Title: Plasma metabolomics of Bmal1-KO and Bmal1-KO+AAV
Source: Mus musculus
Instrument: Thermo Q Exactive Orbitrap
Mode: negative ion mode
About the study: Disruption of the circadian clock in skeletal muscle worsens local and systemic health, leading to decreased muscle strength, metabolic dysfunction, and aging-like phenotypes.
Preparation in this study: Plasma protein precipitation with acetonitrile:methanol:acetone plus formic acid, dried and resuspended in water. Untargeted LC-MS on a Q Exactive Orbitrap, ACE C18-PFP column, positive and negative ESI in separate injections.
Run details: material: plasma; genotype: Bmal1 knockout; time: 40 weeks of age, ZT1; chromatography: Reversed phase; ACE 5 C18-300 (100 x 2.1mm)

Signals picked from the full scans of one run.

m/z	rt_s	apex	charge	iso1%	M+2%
385.128	213	2.3e5	-	-	-
292.086	214	1.5e5	-	-	-
172.061	214	4.0e5	-	-	-
220.939	214	1.6e5	-	-	-
160.007	214	1.4e5	-	-	-
202.048	214	1.4e5	-	-	-
154.014	214	1.1e5	-	-	-
264.027	215	2.1e5	1	10	-
147.066	216	9.6e5	1	7	-
265.044	216	2.7e5	-	-	-
145.050	216	8.1e5	1	7	-
263.023	216	7.9e5	-	-	-
238.986	217	2.4e5	1	9	4
102.019	217	2.1e5	-	-	-
292.080	218	1.9e5	1	15	-
174.002	218	1.4e5	-	-	-
201.038	219	3.2e5	1	6	-
224.999	219	1.3e5	1	7	-
297.119	220	2.1e5	1	14	-
317.087	222	1.5e5	1	15	-
253.083	222	3.9e5	1	12	2
90.027	223	2.0e5	-	-	-
96.960	223	1.8e5	-	-	-
96.969	223	1.5e5	-	-	-
144.066	223	2.3e5	-	-	-
215.010	226	1.5e5	1	10	-
129.019	227	3.5e5	1	7	-
160.061	228	1.7e5	1	8	-
147.066	229	1.6e5	1	7	-
326.110	230	2.1e5	1	14	-
283.093	231	5.0e5	1	13	-
197.056	234	1.7e5	-	-	-
241.046	234	1.4e5	1	11	-
188.986	236	2.7e5	1	7	-
396.093	239	1.8e5	1	20	-
117.056	240	2.3e5	1	8	-
219.077	241	2.2e5	1	13	-
257.064	241	1.7e5	1	9	-
281.025	241	1.2e5	1	11	-
213.038	242	8.5e5	1	8	1
127.040	242	1.3e5	1	8	-
144.066	244	1.4e5	-	-	-
142.051	245	6.4e5	1	7	-
202.119	248	1.5e5	-	-	-
355.125	249	3.0e5	1	16	-
143.035	249	1.2e5	1	8	-
317.051	253	1.4e5	1	14	-
396.093	256	1.8e5	1	21	-
185.043	260	6.7e5	1	6	-
229.069	260	1.3e5	1	11	-
115.040	261	3.4e5	1	6	-
260.023	262	5.1e5	-	-	-
266.089	268	4.7e5	1	10	2
150.983	270	1.1e5	-	-	-
157.012	271	9.0e5	-	-	-
159.023	271	1.3e5	1	8	7
178.978	271	3.8e5	-	-	-
188.093	271	5.1e5	1	9	-
204.124	271	1.5e5	-	-	-
127.001	272	1.8e5	-	-	-
316.101	272	2.2e5	-	-	-
248.114	272	2.5e5	-	-	-
382.098	273	1.1e5	-	-	-
145.070	273	4.0e5	1	9	-
256.080	273	3.2e5	1	10	1
212.054	273	9.2e5	1	8	-
201.038	276	3.9e5	-	-	-
238.021	277	2.3e5	1	9	11
198.936	282	1.6e5	-	-	-
207.931	283	1.4e5	-	-	-
317.098	285	4.5e5	-	-	-
210.038	285	1.5e5	-	-	-
341.060	286	1.9e5	1	12	2
111.020	286	1.3e5	1	7	-
263.044	286	7.6e5	1	10	32
190.928	287	3.0e5	-	-	-
158.978	287	3.5e5	-	-	-
146.938	289	2.7e5	-	-	-
211.072	292	1.6e5	1	11	-
205.071	292	1.4e5	1	10	-
217.119	293	1.2e5	-	-	-
199.072	295	1.3e5	1	10	-
199.022	300	2.4e5	-	-	-
197.049	300	1.4e5	-	-	-
221.004	300	1.2e5	1	8	-
153.017	300	1.2e5	1	6	-
127.040	309	1.1e5	1	9	-
229.069	313	1.5e5	-	-	-
257.100	314	1.8e5	1	10	-
185.043	314	8.1e5	1	7	-
197.056	317	1.1e5	1	11	-
242.943	331	1.3e5	-	-	-
185.043	338	3.3e5	-	-	-
197.056	340	1.2e5	1	10	3
177.077	343	5.0e5	1	7	-
235.082	344	2.4e5	1	13	3
202.072	350	1.3e5	1	9	-
179.056	350	8.7e5	1	7	-
215.033	350	7.6e5	-	-	-
92.928	350	4.0e5	-	-	-
